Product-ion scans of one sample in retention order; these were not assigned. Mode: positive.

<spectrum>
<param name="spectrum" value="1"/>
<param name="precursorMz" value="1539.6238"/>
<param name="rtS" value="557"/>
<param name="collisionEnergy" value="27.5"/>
<m_z>184.0740 146.9823 597.4875 598.4910 721.4811 780.5552 722.4825 781.5586 575.5054 576.5084</m_z>
<height>1000 315 269 193 134 118 107 97 80 57</height>
</spectrum>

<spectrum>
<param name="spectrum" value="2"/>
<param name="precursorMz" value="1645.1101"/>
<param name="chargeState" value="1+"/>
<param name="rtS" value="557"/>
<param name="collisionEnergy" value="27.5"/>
<m_z>184.0739</m_z>
<height>1000</height>
</spectrum>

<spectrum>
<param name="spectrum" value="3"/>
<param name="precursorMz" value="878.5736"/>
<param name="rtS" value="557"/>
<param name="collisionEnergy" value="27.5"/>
<m_z>91.9524 795.7126 389.2528 492.1267 576.3851 95.1262</m_z>
<height>1000 350 289 272 260 206</height>
</spectrum>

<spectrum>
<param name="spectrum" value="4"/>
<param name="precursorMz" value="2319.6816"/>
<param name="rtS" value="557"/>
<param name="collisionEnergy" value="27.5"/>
<m_z>184.0740 502.3337 478.3292 198.0890 2311.1655 1920.1483 482.3329 1482.4089 504.3499 385.8780</m_z>
<height>1000 224 156 127 127 117 110 109 92 81</height>
</spectrum>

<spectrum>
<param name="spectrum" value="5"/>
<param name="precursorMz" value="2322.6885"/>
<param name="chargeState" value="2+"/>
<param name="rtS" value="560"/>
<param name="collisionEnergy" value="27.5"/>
<m_z>780.5546 721.4814 597.4876 806.5698 623.5042 781.5569 747.4984 598.4915 722.4837 575.5065</m_z>
<height>1000 595 584 510 323 260 257 153 136 126</height>
</spectrum>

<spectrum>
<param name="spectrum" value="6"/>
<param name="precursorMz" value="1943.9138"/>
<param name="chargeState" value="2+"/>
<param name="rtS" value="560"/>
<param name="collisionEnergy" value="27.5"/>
<m_z>780.5543 597.4874 806.5698 721.4802 623.5030 747.4951 781.5561 807.5742 598.4901 722.4843</m_z>
<height>1000 724 629 593 521 397 338 203 185 185</height>
</spectrum>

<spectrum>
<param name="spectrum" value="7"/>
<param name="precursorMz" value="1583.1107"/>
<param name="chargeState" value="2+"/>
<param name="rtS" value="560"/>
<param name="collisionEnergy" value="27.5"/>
<m_z>502.3327 1190.8342 504.3455 1583.1150 503.3347 1191.3364 478.3327 1190.3292 1203.8361 1203.3372</m_z>
<height>1000 538 326 286 264 221 179 160 159 140</height>
</spectrum>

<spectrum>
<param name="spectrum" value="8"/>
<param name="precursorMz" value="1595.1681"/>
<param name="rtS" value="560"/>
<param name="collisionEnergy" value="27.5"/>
<m_z>184.0740 185.0778 502.3326 198.0896</m_z>
<height>1000 99 37 35</height>
</spectrum>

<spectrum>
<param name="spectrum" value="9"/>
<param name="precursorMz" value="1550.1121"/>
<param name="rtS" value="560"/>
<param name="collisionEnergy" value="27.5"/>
<m_z>184.0740</m_z>
<height>1000</height>
</spectrum>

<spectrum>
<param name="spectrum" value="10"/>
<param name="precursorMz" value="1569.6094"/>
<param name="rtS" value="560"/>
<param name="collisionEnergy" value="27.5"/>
<m_z>184.0740 185.0775 125.0003</m_z>
<height>1000 64 31</height>
</spectrum>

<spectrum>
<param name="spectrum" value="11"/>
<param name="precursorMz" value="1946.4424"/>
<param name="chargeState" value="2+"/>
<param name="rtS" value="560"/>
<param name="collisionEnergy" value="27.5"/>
<m_z>806.5696 780.5549 597.4864 623.5032 781.5579 721.4827 747.4953 807.5741 624.5073 784.5891</m_z>
<height>1000 972 802 749 606 572 560 523 403 391</height>
</spectrum>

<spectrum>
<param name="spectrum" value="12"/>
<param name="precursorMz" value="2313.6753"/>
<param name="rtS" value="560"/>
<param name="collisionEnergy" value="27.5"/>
<m_z>184.0740 597.4854 780.5521 598.4933 623.5050 198.0896 185.0771 781.5546 721.4832 722.4843</m_z>
<height>1000 152 118 71 70 64 54 53 50 50</height>
</spectrum>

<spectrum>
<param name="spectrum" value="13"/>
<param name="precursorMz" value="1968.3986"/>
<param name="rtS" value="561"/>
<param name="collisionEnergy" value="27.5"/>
<m_z>623.5024 146.9823 747.4941 597.4849 806.5676 184.0739 721.4776 780.5524 198.0896 601.5231</m_z>
<height>1000 694 578 556 454 406 373 373 309 238</height>
</spectrum>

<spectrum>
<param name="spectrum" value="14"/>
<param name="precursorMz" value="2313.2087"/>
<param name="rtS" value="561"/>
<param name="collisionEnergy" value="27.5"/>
<m_z>184.0740 780.5521 597.4906 721.4758 598.4901 623.5076 198.0893 624.5087 575.5082 807.5852</m_z>
<height>1000 221 205 151 115 97 72 70 62 62</height>
</spectrum>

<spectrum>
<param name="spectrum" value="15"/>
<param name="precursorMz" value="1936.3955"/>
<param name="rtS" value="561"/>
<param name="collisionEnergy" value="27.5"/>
<m_z>184.0740 185.0776 623.5057 597.4871 146.9826 806.5688 780.5580 721.4821 747.5010</m_z>
<height>1000 72 55 52 51 42 35 34 33</height>
</spectrum>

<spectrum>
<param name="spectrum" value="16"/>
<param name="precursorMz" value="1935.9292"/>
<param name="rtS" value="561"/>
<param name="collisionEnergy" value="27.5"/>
<m_z>184.0740 185.0774 597.4872 623.5017 146.9821 780.5580 784.5968</m_z>
<height>1000 73 39 38 34 31 30</height>
</spectrum>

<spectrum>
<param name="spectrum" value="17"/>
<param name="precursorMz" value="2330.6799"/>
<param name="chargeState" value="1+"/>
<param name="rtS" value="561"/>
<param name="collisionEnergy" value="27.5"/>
<m_z>184.0740 623.5049 780.5592 747.5015 597.4921 806.5705 185.0770 748.5001 198.0892 2213.4258</m_z>
<height>1000 166 104 102 93 83 77 63 61 55</height>
</spectrum>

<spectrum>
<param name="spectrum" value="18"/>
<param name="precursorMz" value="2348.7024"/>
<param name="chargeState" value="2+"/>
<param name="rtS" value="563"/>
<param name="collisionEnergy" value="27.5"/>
<m_z>806.5707 623.5032 780.5536 747.4951 721.4817 597.4871 807.5740 624.5071 781.5560 748.4960</m_z>
<height>1000 635 569 526 366 349 285 215 173 155</height>
</spectrum>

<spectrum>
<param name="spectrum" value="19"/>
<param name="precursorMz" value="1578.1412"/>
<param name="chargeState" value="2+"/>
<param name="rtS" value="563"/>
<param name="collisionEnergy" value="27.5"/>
<m_z>623.5030 806.5703 747.4957 807.5728 624.5068 597.4863 748.4993 780.5545 721.4789 601.5190</m_z>
<height>1000 866 681 510 382 375 347 299 291 215</height>
</spectrum>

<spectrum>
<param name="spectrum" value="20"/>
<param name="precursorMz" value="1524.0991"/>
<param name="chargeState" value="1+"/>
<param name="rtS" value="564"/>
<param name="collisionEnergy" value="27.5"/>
<m_z>184.0740 125.0002</m_z>
<height>1000 41</height>
</spectrum>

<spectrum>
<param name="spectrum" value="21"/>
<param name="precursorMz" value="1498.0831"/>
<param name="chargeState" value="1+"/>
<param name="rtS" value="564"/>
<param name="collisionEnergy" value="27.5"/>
<m_z>184.0739 185.0774 125.0001</m_z>
<height>1000 55 33</height>
</spectrum>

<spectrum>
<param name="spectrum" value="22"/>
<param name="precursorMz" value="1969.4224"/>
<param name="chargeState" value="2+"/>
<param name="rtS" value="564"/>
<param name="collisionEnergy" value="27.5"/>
<m_z>806.5693 623.5032 747.4960 780.5536 807.5734 597.4867 721.4802 624.5042 748.4963 781.5558</m_z>
<height>1000 750 621 406 320 316 235 196 171 138</height>
</spectrum>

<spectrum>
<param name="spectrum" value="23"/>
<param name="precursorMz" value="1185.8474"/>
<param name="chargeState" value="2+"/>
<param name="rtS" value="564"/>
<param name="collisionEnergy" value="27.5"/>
<m_z>623.5031 806.5691 747.4969 597.4882 780.5536 721.4809 624.5077 807.5682 601.5200 748.5004</m_z>
<height>1000 678 576 440 351 310 256 215 202 170</height>
</spectrum>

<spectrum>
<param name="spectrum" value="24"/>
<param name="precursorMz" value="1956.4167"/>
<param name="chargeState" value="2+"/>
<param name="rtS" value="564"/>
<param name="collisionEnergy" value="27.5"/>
<m_z>806.5691 780.5546 623.5033 747.4953 597.4877 721.4797 807.5745 781.5583 598.4892 624.5027</m_z>
<height>1000 838 773 669 582 535 269 224 195 184</height>
</spectrum>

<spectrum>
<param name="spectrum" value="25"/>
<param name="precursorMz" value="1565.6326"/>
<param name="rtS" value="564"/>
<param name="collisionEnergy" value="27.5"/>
<m_z>184.0740 146.9823 623.5025 597.4875 624.5068 598.4904 721.4805 747.4938 780.5541 806.5715</m_z>
<height>1000 735 504 471 346 340 230 200 189 187</height>
</spectrum>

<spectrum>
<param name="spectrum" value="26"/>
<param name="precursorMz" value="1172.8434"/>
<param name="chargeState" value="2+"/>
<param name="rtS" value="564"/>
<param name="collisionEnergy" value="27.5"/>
<m_z>597.4871 721.4782 780.5535 623.5024 806.5758 747.4973 598.4907 781.5665 575.5076 722.4802</m_z>
<height>1000 661 641 609 347 285 256 246 211 200</height>
</spectrum>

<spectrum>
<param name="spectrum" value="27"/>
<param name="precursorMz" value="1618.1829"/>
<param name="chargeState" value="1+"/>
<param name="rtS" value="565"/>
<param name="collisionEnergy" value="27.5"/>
<m_z>184.0740 597.4868 146.9824 598.4936 507.5331 185.0767 780.5579 721.4895 722.4814</m_z>
<height>1000 95 81 49 37 36 33 32 32</height>
</spectrum>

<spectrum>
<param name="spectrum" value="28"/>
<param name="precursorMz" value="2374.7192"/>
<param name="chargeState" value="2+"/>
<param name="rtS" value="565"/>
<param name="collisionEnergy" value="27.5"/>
<m_z>806.5703 623.5055 747.4985 807.5726 624.5066 780.5647 597.4901 748.5074 601.5264 721.4907</m_z>
<height>1000 775 493 367 257 249 184 181 126 112</height>
</spectrum>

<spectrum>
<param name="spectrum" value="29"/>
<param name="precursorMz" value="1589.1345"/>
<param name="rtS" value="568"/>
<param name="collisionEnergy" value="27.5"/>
<m_z>146.9823 623.5004 184.0742 597.4897 647.5029 621.4892 598.4946 601.5251 747.4940 624.5073</m_z>
<height>1000 904 660 560 433 363 336 320 311 279</height>
</spectrum>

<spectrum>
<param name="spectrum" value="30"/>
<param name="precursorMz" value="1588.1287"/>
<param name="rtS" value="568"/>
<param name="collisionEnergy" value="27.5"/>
<m_z>146.9822 184.0743 623.5040 597.4893 647.5041 621.4866 721.4876 747.4977 780.5489 806.5677</m_z>
<height>1000 903 782 690 637 616 426 400 275 243</height>
</spectrum>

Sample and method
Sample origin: Mus musculus
Mass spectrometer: Thermo Q Exactive Orbitrap
Sample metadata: medium: linoleic acid-enriched diet; material: blood plasma; treatment: dimethyl fumarate; diet: LA; sample source: Plasma; chromatography: Reversed phase; Thermo Acclaim C30 (150 x 2.1mm,3um)
Title: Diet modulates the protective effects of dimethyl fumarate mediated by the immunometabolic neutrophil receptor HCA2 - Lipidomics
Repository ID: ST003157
